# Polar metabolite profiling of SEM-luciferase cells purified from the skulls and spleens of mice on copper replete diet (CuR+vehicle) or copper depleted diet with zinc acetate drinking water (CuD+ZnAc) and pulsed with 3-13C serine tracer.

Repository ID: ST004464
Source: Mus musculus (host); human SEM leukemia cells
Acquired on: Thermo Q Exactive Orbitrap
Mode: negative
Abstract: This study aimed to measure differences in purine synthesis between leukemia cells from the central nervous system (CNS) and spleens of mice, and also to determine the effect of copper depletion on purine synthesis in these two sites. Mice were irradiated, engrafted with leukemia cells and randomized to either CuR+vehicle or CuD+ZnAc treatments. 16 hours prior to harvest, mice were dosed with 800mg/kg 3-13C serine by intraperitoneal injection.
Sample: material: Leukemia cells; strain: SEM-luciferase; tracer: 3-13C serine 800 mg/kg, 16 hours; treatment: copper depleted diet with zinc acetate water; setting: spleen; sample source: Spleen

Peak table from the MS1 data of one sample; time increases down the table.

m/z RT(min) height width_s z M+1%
461.059 10.73 7.8e5 19 - -
347.061 10.73 4.0e5 23 - -
211.002 10.73 2.4e5 16 - -
203.104 10.73 2.1e5 12 - -
337.332 10.73 2.0e5 31 - -
326.975 10.73 1.1e5 13 - -
202.036 10.75 1.7e5 9 - -
136.034 10.77 3.3e6 7 - -
259.023 10.77 1.6e6 14 - -
261.967 10.77 8.2e5 16 - -
281.052 10.77 3.2e5 19 - -
263.041 10.77 3.0e5 28 - -
200.998 10.77 1.7e5 16 - -
116.007 10.77 1.4e5 10 - -
197.997 10.79 8.9e5 7 - -
379.090 10.79 6.1e5 82 - -
299.042 10.79 3.3e5 17 - -
353.053 10.79 3.3e5 20 - -
665.217 10.79 3.3e5 15 - -
95.014 10.79 1.8e5 17 - -
93.035 10.79 1.5e5 12 - -
423.079 10.79 1.2e5 8 - -
465.090 10.81 2.8e5 16 - -
237.125 10.81 2.3e5 44 - -
366.971 10.81 1.8e5 45 - -
495.081 10.81 1.7e5 26 - -
407.064 10.81 1.6e5 34 - -
142.015 10.81 1.4e5 16 - -
451.075 10.83 6.1e5 16 - -
357.048 10.83 4.9e5 12 - -
175.018 10.83 3.0e5 31 - -
368.057 10.83 2.7e5 34 - -
449.039 10.83 2.3e5 28 - -
221.031 10.83 2.1e5 13 - -
298.157 10.83 1.7e5 27 - -
199.025 10.83 1.5e5 7 - -
163.077 10.83 1.5e5 20 - -
462.062 10.83 1.4e5 12 - -
422.040 10.83 1.3e5 8 - -
341.074 10.84 2.5e6 17 1 12
